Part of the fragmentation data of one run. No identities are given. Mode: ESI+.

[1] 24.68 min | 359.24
[341.0769,100]
[342.1096,72]
[313.2010,36]
[332.0517,32]
[299.3250,31]
[300.3141,27]
[331.0865,24]
[314.3203,21]
[204.0343,20]
[342.6894,17]
[124.9089,17]
[327.0431,16]
[190.0680,16]
[316.0280,15]
[340.1010,15]
[219.1502,15]
[315.2323,14]
[297.2106,13]
[165.2096,13]
[285.1837,13]
[272.2397,13]
[252.0642,12]
[274.1140,12]
[234.1650,11]
[246.1192,11]
[329.1142,11]
[303.3781,10]
[330.3151,10]

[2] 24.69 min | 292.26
[219.1087,100]
[274.1994,60]
[248.2081,26]
[275.0752,26]
[264.1122,17]
[250.2644,12]
[277.2323,10]
[222.1638,10]
[204.1786,8]
[247.0751,8]
[246.3017,6]
[178.1505,6]
[249.1498,6]
[217.2761,5]
[190.0552,5]
[224.0889,5]
[126.1123,5]
[166.1211,4]
[204.7978,4]
[149.0297,4]
[260.1887,4]
[138.0869,4]
[216.0894,4]
[234.1676,4]
[175.8951,3]
[188.0045,3]
[236.1833,3]
[156.0482,3]

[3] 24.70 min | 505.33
[487.1327,100]
[459.0510,55]
[488.0147,46]
[462.2278,39]
[358.9555,35]
[447.2939,34]
[461.3881,29]
[460.7291,23]
[418.1278,21]
[364.2760,18]
[378.9837,18]
[463.3937,16]
[347.1068,16]
[337.1669,15]
[441.0733,15]
[443.3490,15]
[403.0682,14]
[360.9804,14]
[435.4729,14]
[469.2251,13]
[475.1669,12]
[394.8600,12]
[477.2440,12]
[317.3082,12]
[373.9328,10]
[434.1796,9]
[415.4966,9]
[404.2503,9]

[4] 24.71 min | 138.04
[95.9518,100]
[96.9192,59]
[110.0922,35]
[119.9874,26]
[121.1254,10]
[55.9167,6]

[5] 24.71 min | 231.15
[203.2023,100]
[213.1474,41]
[216.2566,34]
[190.1963,26]
[189.1269,24]
[187.1823,22]
[173.0956,21]
[201.2383,15]
[185.0790,12]
[200.0773,11]
[107.0292,9]
[134.1153,7]
[198.0097,7]
[199.0694,6]
[216.9498,6]
[85.9436,6]
[161.1177,5]

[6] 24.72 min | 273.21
[241.1008,100]
[255.2191,48]
[199.0391,45]
[214.1510,25]
[259.1138,21]
[213.0251,15]
[256.1625,14]
[245.2309,13]
[227.8959,12]
[229.0137,12]
[217.1311,9]
[215.2581,9]
[176.9915,7]
[146.9707,6]
[246.1855,6]
[242.2429,6]
[160.0827,6]
[212.0663,6]
[114.0247,5]
[231.9871,5]
[202.0711,5]
[185.0660,4]
[229.9995,4]
[226.0329,4]
[203.1225,4]
[200.1448,4]
[224.2526,4]
[142.9727,4]

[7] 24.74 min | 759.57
[741.1687,100]
[314.0179,42]
[639.4567,33]
[701.4688,27]
[741.9669,25]
[613.2966,24]
[657.4080,19]
[640.5524,17]
[598.4045,16]
[699.3233,16]
[431.0772,15]
[594.2769,14]
[557.4112,13]
[623.7049,12]
[662.0867,11]
[713.5750,10]
[453.2508,9]
[417.3639,9]
[346.2763,9]
[444.1097,9]
[716.1157,7]
[687.2897,6]
[423.1967,6]
[424.9531,6]
[605.6239,6]
[424.1224,5]
[676.3824,5]
[666.2984,4]

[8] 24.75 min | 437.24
[419.0536,100]
[409.1723,54]
[393.2325,50]
[420.4012,50]
[401.2478,45]
[339.1373,38]
[375.2031,37]
[418.2335,37]
[405.1860,36]
[394.2534,34]
[377.2227,32]
[391.2450,29]
[321.1274,26]
[264.0685,25]
[296.9450,23]
[314.9681,20]
[368.2670,19]
[252.0905,17]
[381.0732,17]
[288.1675,16]
[406.4442,15]
[338.1653,14]
[301.1366,14]
[421.3975,14]
[357.1399,13]
[294.1827,13]
[367.4207,12]
[233.0857,12]

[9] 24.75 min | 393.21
[375.3616,100]
[349.1933,45]
[334.0429,30]
[278.8737,29]
[348.3106,28]
[332.1292,23]
[323.3586,22]
[347.2790,22]
[357.1016,20]
[321.1990,19]
[286.2791,18]
[251.8890,16]
[264.1361,16]
[376.2404,16]
[289.0273,15]
[284.0027,14]
[266.0069,14]
[333.0620,13]
[314.1320,13]
[374.4045,12]
[322.3125,11]
[346.4297,11]
[281.2644,9]
[350.1161,9]
[258.2380,9]
[293.2838,8]
[364.3146,8]
[245.1609,8]

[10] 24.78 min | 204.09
[186.0241,100]
[125.9746,30]
[167.9210,24]
[189.0206,21]
[176.0752,19]
[186.9832,16]
[158.1659,12]
[161.9127,12]
[122.0859,8]
[147.9521,8]
[175.1065,8]
[146.9763,7]
[161.0222,7]
[144.1864,6]
[137.9812,6]
[135.1365,5]
[120.8967,4]
[134.0522,4]
[139.9090,3]
[174.1741,3]
[108.1165,3]
[158.9939,2]
[163.0404,2]
[105.0823,2]

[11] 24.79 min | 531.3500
[531.3452,100]
[513.3203,74]
[374.2365,37]
[486.2476,35]
[503.5378,26]
[331.0346,26]
[255.1880,25]
[400.2467,24]
[404.4706,24]
[345.1695,20]
[502.1574,19]
[370.0300,19]
[413.1519,17]
[472.0766,17]
[302.9783,16]
[390.0486,16]
[415.0844,16]
[486.9481,16]
[401.0648,15]
[193.0526,15]
[484.4629,15]
[250.1773,15]
[339.2356,15]
[429.3979,14]
[485.1158,14]
[470.3295,14]
[499.2528,13]
[377.1588,13]

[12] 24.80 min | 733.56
[697.6033,100]
[703.2197,96]
[689.2080,93]
[507.1678,86]
[359.1503,52]
[354.9205,46]
[620.3110,45]
[619.1571,43]
[529.1992,37]
[534.3871,37]
[664.6520,33]
[715.7463,31]
[674.2264,30]
[385.4118,29]
[399.0287,29]
[557.4244,28]
[673.1946,24]
[671.3680,24]
[595.2570,24]
[394.0336,22]
[268.9981,20]
[381.3257,18]
[335.1148,17]
[422.2936,17]
[442.8813,16]
[458.1098,15]
[518.9484,14]
[695.5396,14]

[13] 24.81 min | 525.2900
[507.1808,100]
[481.3153,35]
[507.7625,34]
[463.3462,18]
[405.3641,17]
[506.1650,15]
[508.2632,15]
[498.0704,12]
[466.4649,12]
[495.1131,11]
[343.3176,11]
[471.0218,11]
[408.9367,11]
[464.3075,10]
[467.0799,10]
[335.9286,10]
[483.3233,9]
[413.3114,9]
[200.0908,9]
[315.1521,9]
[446.9615,9]
[469.0958,8]
[479.1573,8]
[452.9750,7]
[439.0566,7]
[430.9151,7]
[224.7659,7]
[369.1775,7]

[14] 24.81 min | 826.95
[817.6660,100]
[745.3013,62]
[695.2599,60]
[664.2832,52]
[754.2202,49]
[549.1436,44]
[780.4440,43]
[758.5322,36]
[487.0850,28]
[648.4086,28]
[565.3272,24]
[722.7788,23]
[706.6970,22]
[490.3332,18]
[809.1220,17]
[476.4670,16]
[332.1963,16]
[701.3743,10]
[690.1667,9]

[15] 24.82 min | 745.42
[727.4739,100]
[462.0590,57]
[617.3075,46]
[726.4745,40]
[676.3242,37]
[588.3932,36]
[538.9612,35]
[454.3408,29]
[632.5878,28]
[371.0549,27]
[399.4237,25]
[633.4772,25]
[575.1979,24]
[409.0818,23]
[619.2406,23]
[373.3918,22]
[378.0347,22]
[573.4041,21]
[437.4017,20]
[579.6805,20]
[408.1969,19]
[708.6603,19]
[392.2474,19]
[666.0408,16]
[613.3651,15]
[372.4399,12]
[612.3799,12]
[591.2949,9]

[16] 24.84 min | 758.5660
[373.0560,100]
[714.6647,95]
[717.4606,70]
[512.1371,67]
[741.0434,65]
[699.9887,63]
[740.4854,54]
[660.3954,43]
[635.3417,41]
[483.1473,39]
[539.3732,38]
[458.3648,36]
[520.2488,36]
[369.3622,36]
[338.2134,24]
[662.2932,24]
[543.1196,22]
[526.3638,19]
[482.0553,18]
[481.2835,15]
[516.0833,5]

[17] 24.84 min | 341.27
[341.2686,100]
[298.1636,71]
[323.2210,68]
[324.2666,50]
[295.3309,35]
[284.0929,34]
[283.2532,29]
[277.1456,28]
[326.1654,27]
[174.1096,24]
[257.1468,20]
[297.0844,20]
[305.2106,20]
[209.2241,19]
[266.1724,18]
[296.1796,18]
[312.0939,16]
[271.0970,14]
[300.2505,14]
[207.1615,13]
[228.0721,13]
[325.2852,12]
[243.1805,11]
[256.1979,11]
[158.1697,11]
[188.1406,9]
[313.1153,9]
[129.1603,9]

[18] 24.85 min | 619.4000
[619.3959,100]
[602.3783,20]
[617.8223,14]
[583.2017,12]
[601.0964,12]
[487.4190,8]
[604.2370,7]
[589.3198,6]
[432.3241,6]
[295.1702,6]
[533.4332,6]
[357.2445,6]
[503.4136,5]
[409.3309,5]
[575.6733,5]
[534.9918,5]
[360.9918,5]
[560.8835,4]
[490.4761,4]
[573.0347,4]
[420.2270,4]
[495.9236,4]
[463.5670,3]
[587.5899,3]
[419.2318,3]
[545.5418,3]
[495.0114,3]
[391.3180,3]

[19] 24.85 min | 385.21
[349.2892,100]
[367.2981,21]
[327.1883,14]
[341.2265,12]
[317.0196,11]
[339.1917,10]
[324.9916,9]
[311.1692,9]
[366.7953,8]
[343.2229,6]
[340.1666,5]
[357.2859,5]
[313.1195,3]
[211.0223,3]
[368.3954,3]
[313.9400,3]
[283.2294,2]
[315.0325,2]

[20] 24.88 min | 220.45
[202.0333,100]
[203.1433,97]
[204.0809,43]
[178.1335,29]
[193.0659,29]
[191.9514,22]
[162.0773,19]
[150.0508,19]
[176.0935,13]
[174.9530,12]
[164.1231,11]
[165.2110,10]
[134.9588,10]
[177.1636,10]
[179.1724,9]
[160.9457,8]
[163.1716,8]
[189.1041,8]
[124.1126,7]
[111.9442,7]
[180.1467,6]
[152.1412,6]
[187.9684,5]
[119.8501,5]
[138.1130,5]
[82.1133,5]
[187.2169,4]
[83.9234,4]

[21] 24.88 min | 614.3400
[596.2879,100]
[431.0483,66]
[586.6159,55]
[397.9547,46]
[486.3076,45]
[555.2311,40]
[570.1663,36]
[463.9095,36]
[501.8792,35]
[487.6631,32]
[587.3884,31]
[243.9689,29]
[572.5072,28]
[336.3111,28]
[571.2422,28]
[558.1374,26]
[197.0480,24]
[578.5916,22]
[568.2518,22]
[383.1188,21]
[597.5670,21]
[544.4088,19]
[391.1606,18]
[409.2812,17]
[544.9539,17]
[271.2816,16]
[278.1535,13]
[510.2852,13]

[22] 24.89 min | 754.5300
[695.2805,100]
[571.4401,43]
[737.1516,23]
[675.3631,22]
[736.1176,19]
[469.2640,15]
[479.4824,13]
[361.9911,12]
[688.2460,12]
[507.8935,12]
[718.0198,11]
[711.6985,11]
[546.3032,10]
[725.2470,10]
[721.5527,9]
[641.9870,9]
[541.9080,8]
[709.8480,7]
[593.3724,6]
[712.5278,6]
[500.2009,6]
[608.5757,6]
[314.1643,6]
[591.4947,6]
[376.0406,6]
[407.0298,5]
[457.0270,5]
[422.1946,5]

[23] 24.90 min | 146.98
[105.9072,100]
[119.0585,14]
[130.0734,4]

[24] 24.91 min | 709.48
[665.2902,100]
[629.1302,80]
[550.0151,71]
[651.0858,67]
[692.1780,56]
[447.4720,48]
[462.4149,43]
[589.8701,42]
[582.4034,42]
[691.4562,40]
[692.7167,39]
[506.1713,38]
[348.1671,36]
[581.3881,33]
[361.0325,30]
[329.0011,29]
[358.9437,28]
[677.4066,25]
[648.5644,21]
[674.6623,21]
[663.2369,20]
[498.3667,18]
[511.0423,15]
[545.5488,14]
[428.2880,14]
[592.4495,13]
[587.6997,13]
[427.1146,12]

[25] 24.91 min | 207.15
[207.1474,100]
[189.0367,56]
[164.9532,19]
[179.0017,15]
[151.0478,14]
[137.1288,12]
[190.0207,8]
[149.0485,8]
[165.8685,7]
[176.1854,6]
[178.2095,5]
[148.0624,5]
[147.0611,4]
[138.0633,4]
[134.8972,4]
[124.1547,4]
[140.1777,4]
[180.0122,3]
[93.9428,3]
[160.1173,3]
[125.1128,2]
[164.0312,2]
[171.1979,1]

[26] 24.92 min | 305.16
[287.0407,100]
[286.2171,75]
[288.1028,54]
[277.0733,43]
[261.1395,41]
[231.1919,32]
[232.2001,31]
[244.2007,27]
[289.7877,23]
[284.1933,23]
[246.2423,22]
[249.2748,22]
[258.1595,20]
[275.2809,19]
[245.1759,19]
[291.2462,18]
[222.1658,18]
[233.2379,17]
[247.2287,17]
[228.9514,16]
[236.1928,16]
[276.2621,16]
[269.1794,16]
[273.0749,15]
[195.0813,14]
[138.9677,14]
[259.1590,13]
[204.1846,13]

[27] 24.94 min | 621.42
[603.1733,100]
[282.1140,33]
[603.9711,31]
[553.2183,27]
[490.4060,20]
[578.3600,18]
[541.3140,17]
[561.0300,16]
[405.2169,15]
[437.1811,15]
[346.0463,13]
[575.2256,12]
[301.2011,12]
[422.2487,10]
[420.0862,10]
[577.1697,10]
[364.2237,9]
[385.0816,9]
[429.1566,9]
[447.5425,8]
[454.4524,8]
[377.8395,8]
[562.3445,7]
[306.3385,7]
[585.5368,7]
[314.3229,6]
[336.3662,6]
[474.2754,6]

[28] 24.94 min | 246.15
[228.1012,100]
[190.0623,46]
[218.1530,45]
[229.1136,36]
[215.1379,33]
[231.0345,28]
[200.8930,22]
[187.0997,20]
[162.0974,15]
[157.8672,14]
[175.9988,13]
[200.1383,13]
[160.1479,13]
[202.8647,12]
[172.0101,10]
[143.9636,9]
[106.0444,8]
[232.1626,8]
[198.2440,8]
[132.8557,7]
[173.0354,6]
[205.2322,6]
[158.8937,5]
[93.9536,5]
[184.1745,5]
[164.0201,5]
[161.0049,5]
[149.1125,5]

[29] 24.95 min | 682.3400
[638.0137,100]
[638.9105,65]
[664.5919,62]
[434.0657,43]
[499.3135,39]
[623.3908,37]
[529.2964,33]
[581.4751,33]
[653.1046,33]
[460.3794,30]
[606.3267,28]
[637.2568,26]
[624.4194,26]
[663.3395,24]
[594.3077,24]
[407.9320,24]
[526.2656,23]
[628.8649,23]
[509.2701,22]
[361.3540,21]
[344.2325,20]
[465.1624,20]
[385.1563,20]
[312.8448,19]
[549.2034,16]
[369.1099,16]
[619.5417,15]
[609.4448,15]

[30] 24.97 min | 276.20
[258.0925,100]
[259.0940,39]
[216.1722,39]
[230.1794,30]
[206.2324,27]
[218.1758,21]
[234.2433,16]
[248.1906,13]
[235.2451,12]
[161.9266,12]
[244.1439,11]
[246.1360,11]
[164.0826,11]
[259.8079,10]
[182.0642,10]
[232.2845,10]
[233.1862,9]
[204.1191,9]
[190.0602,8]
[146.9486,8]
[240.1724,7]
[219.9569,7]
[188.2050,6]
[197.1262,6]
[191.0864,6]
[179.1031,6]
[168.0390,6]
[214.2182,6]

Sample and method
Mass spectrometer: 7T LTQ FT Ultra, Thermo Fisher Scientific
Method: reverse phase LC, positive ESI, FT-ICR
Run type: pooled QC
Data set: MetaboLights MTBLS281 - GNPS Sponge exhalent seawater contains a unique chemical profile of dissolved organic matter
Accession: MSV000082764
